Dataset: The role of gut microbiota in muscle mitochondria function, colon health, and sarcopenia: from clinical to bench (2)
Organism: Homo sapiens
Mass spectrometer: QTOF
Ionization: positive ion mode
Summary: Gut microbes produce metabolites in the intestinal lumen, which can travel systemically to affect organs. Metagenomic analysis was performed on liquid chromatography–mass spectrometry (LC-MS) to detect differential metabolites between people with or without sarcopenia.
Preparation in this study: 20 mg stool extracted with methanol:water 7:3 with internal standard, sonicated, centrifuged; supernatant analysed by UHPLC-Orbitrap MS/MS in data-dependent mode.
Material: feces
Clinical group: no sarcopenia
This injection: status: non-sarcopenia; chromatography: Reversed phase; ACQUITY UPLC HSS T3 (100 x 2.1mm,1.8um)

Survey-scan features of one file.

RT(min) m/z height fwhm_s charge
0.38 158.963 3.4e2 7 -
0.38 925.011 2.7e2 5 -
0.54 959.960 2.7e2 8 -
0.57 130.159 3.1e2 23 -
0.61 158.963 3.2e2 5 -
0.69 344.980 1.5e3 3 -
0.69 502.966 1.5e3 2 -
0.69 327.904 1.3e3 2 -
0.69 285.893 1.1e3 2 -
0.69 455.999 4.9e2 2 -
0.70 584.968 1.2e3 2 -
0.70 294.929 9.0e2 3 -
0.70 682.944 8.8e2 2 -
0.70 620.915 7.7e2 2 -
0.70 520.939 6.8e2 2 -
0.70 139.915 6.7e2 3 -
0.70 524.960 6.6e2 2 -
0.70 534.917 4.4e2 2 -
0.70 687.027 3.6e2 2 -
0.70 444.956 3.5e2 2 -
0.71 540.933 1.6e3 2 -
0.71 442.957 1.5e3 3 -
0.71 698.918 1.4e3 2 1
0.71 392.905 1.4e3 3 -
0.71 218.943 1.2e3 2 -
0.71 463.012 1.1e3 2 -
0.71 300.946 9.7e2 2 -
0.71 223.025 8.2e2 3 -
0.71 716.892 8.1e2 2 -
0.71 380.925 7.9e2 2 -
0.71 542.933 6.1e2 2 -
0.71 282.948 5.7e2 3 -
0.71 447.038 5.1e2 2 -
0.71 702.999 4.1e2 2 -
0.71 207.050 3.3e2 2 -
0.72 316.920 1.6e3 2 -
0.72 234.916 1.2e3 3 -
0.72 138.939 1.2e3 3 -
0.72 714.892 1.1e3 2 -
0.72 332.893 8.5e2 2 -
0.72 572.882 6.9e2 2 -
0.73 112.112 1.3e3 3 -
0.74 114.893 7.2e2 2 -
0.78 600.941 7.0e2 1 -
0.78 392.906 1.5e3 2 -
0.78 474.905 1.2e3 2 -
0.78 145.170 6.2e2 3 -
0.79 556.908 1.0e3 2 -
0.79 316.919 8.2e2 2 -
0.79 234.917 8.1e2 2 -
0.79 332.893 7.5e2 2 -
0.79 424.061 6.5e2 2 -
0.79 383.055 5.1e2 2 -
0.80 218.943 5.4e2 2 -
0.81 184.073 1.6e3 2 -
0.81 268.231 9.6e2 2 -
0.81 140.995 8.3e2 2 -
0.82 138.092 8.4e2 3 -
0.82 325.200 8.2e2 3 -
0.82 162.148 7.6e2 2 -
0.82 108.081 5.2e2 2 -
0.82 156.150 4.5e2 2 -
0.82 107.126 3.9e2 2 -
0.83 196.133 1.4e3 3 -
0.83 175.119 1.2e3 3 -
0.83 287.244 1.1e3 3 -
0.83 363.068 1.1e3 4 -
0.83 381.079 7.3e2 3 -
0.83 154.085 6.9e2 3 -
0.83 117.055 6.2e2 2 -
0.83 212.075 5.6e2 2 -
0.83 213.124 4.0e2 2 -
0.83 116.107 4.0e2 2 -
0.83 152.107 1.6e3 3 -
0.83 84.045 1.4e3 2 -
0.83 86.097 1.3e3 3 -
0.83 148.061 1.2e3 2 -
0.83 149.107 8.2e2 2 -
0.83 162.112 7.6e2 3 -
0.83 224.128 6.7e2 3 -
0.83 103.040 6.4e2 2 -
0.83 102.056 5.6e2 2 -
0.84 200.175 1.6e3 2 -
0.84 186.087 1.5e3 2 -
0.84 223.107 1.5e3 2 -
0.84 194.118 1.3e3 3 -
0.84 124.076 1.2e3 2 -
0.84 155.082 1.1e3 2 -
0.84 55.055 1.0e3 2 -
0.84 128.107 1.0e3 3 -
0.84 246.109 9.8e2 2 -
0.84 240.122 9.1e2 3 -
0.84 166.086 8.8e2 2 -
0.84 187.180 5.8e2 2 -
0.84 85.029 4.0e2 2 -
0.85 296.084 6.3e2 2 -
0.85 187.144 5.9e2 2 -
0.85 182.080 3.6e2 2 -
0.86 423.147 5.8e2 2 -
0.86 290.091 4.1e2 3 -
0.87 268.142 8.5e2 3 -
0.88 248.044 3.2e2 3 -
0.88 215.223 1.6e3 4 -
0.88 117.022 1.6e3 6 -
0.88 317.040 1.1e3 6 1
0.88 75.092 9.9e2 3 -
0.88 360.079 2.5e2 2 -
0.89 539.026 1.6e3 3 1
0.89 461.012 1.5e3 3 1
0.89 307.014 1.3e3 4 -
0.89 523.048 1.2e3 2 1
0.89 226.010 1.0e3 4 -
0.89 227.008 9.3e2 3 -
0.89 445.034 8.9e2 3 -
0.89 264.101 6.2e2 2 -
0.89 447.033 5.3e2 3 -
0.89 446.036 4.8e2 3 -
0.89 101.999 4.8e2 5 -
0.89 133.989 4.7e2 5 -
0.89 324.987 4.6e2 3 -
0.89 84.996 4.4e2 3 -
0.89 228.156 4.1e2 2 -
0.89 465.001 3.4e2 2 -
0.89 309.011 3.3e2 2 -
0.90 333.017 1.6e3 6 -
0.90 262.106 1.5e3 3 -
0.90 322.989 1.4e3 4 -
0.90 338.966 9.3e2 4 -
0.90 476.990 8.4e2 2 -
0.90 102.970 8.0e2 7 -
0.90 274.967 7.4e2 4 -
0.90 242.986 6.4e2 2 -
0.90 91.505 6.4e2 6 -
0.90 85.078 6.0e2 5 -
0.90 555.002 5.8e2 2 -
0.90 141.139 4.9e2 7 -
0.90 543.015 4.5e2 2 -
0.90 404.992 4.4e2 3 -
0.90 420.966 4.1e2 2 -
0.90 232.201 3.7e2 4 -
0.91 122.003 1.3e3 7 -
0.91 180.981 1.3e3 5 -
0.91 416.979 1.2e3 3 -
0.91 325.200 8.3e2 2 -
0.91 115.124 8.0e2 4 -
0.91 145.170 6.9e2 2 -
0.91 210.158 6.7e2 2 -
0.91 131.154 5.4e2 4 -
0.91 200.151 5.1e2 3 -
0.91 75.482 4.8e2 5 -
0.91 308.015 4.8e2 3 -
0.91 92.003 3.9e2 5 -
0.92 73.975 1.1e3 6 -
0.92 309.226 1.0e3 2 -
0.92 127.124 1.0e3 5 -
0.92 98.097 8.8e2 5 -
0.92 262.980 5.7e2 5 -
0.92 278.953 5.2e2 3 -
0.92 247.004 5.0e2 2 -
0.92 244.017 4.6e2 7 -
0.92 174.161 3.4e2 3 -
0.92 433.966 3.4e2 4 -
0.92 165.006 2.5e2 3 -
0.93 131.010 6.0e2 8 -
0.93 245.012 4.9e2 5 -
0.93 130.513 1.0e3 7 -
0.93 84.959 4.4e2 6 -
0.93 99.980 3.5e2 4 -
0.94 214.981 1.0e3 5 -
0.94 257.233 6.8e2 4 -
0.94 243.998 6.2e2 5 -
0.94 292.996 5.6e2 9 -
0.94 216.978 5.5e2 5 -
0.94 75.982 5.2e2 6 -
0.94 236.176 5.1e2 3 -
0.94 99.012 4.7e2 5 -
0.94 74.071 4.7e2 2 -
0.94 409.963 3.3e2 4 -
0.95 98.993 1.2e3 13 -
0.95 393.987 3.9e2 7 -
0.95 124.024 3.5e2 4 -
0.95 50.973 3.5e2 5 -
0.95 175.118 2.8e2 4 -
0.96 169.098 8.0e2 3 -
0.96 123.055 7.3e2 3 -
0.96 51.477 7.2e2 11 -
0.96 240.123 7.0e2 3 -
0.96 220.118 5.7e2 4 -
0.96 137.503 5.6e2 10 -
0.96 163.986 5.5e2 5 -
0.97 216.207 1.2e3 3 -
0.97 152.071 9.8e2 4 -
0.97 206.165 8.9e2 2 -
0.97 301.259 7.9e2 2 -
0.97 131.118 6.9e2 2 -
0.97 116.107 5.5e2 3 -
0.97 74.097 4.1e2 2 -
0.97 308.973 3.8e2 9 -
0.97 101.950 3.3e2 4 -
0.98 140.071 1.5e3 2 -
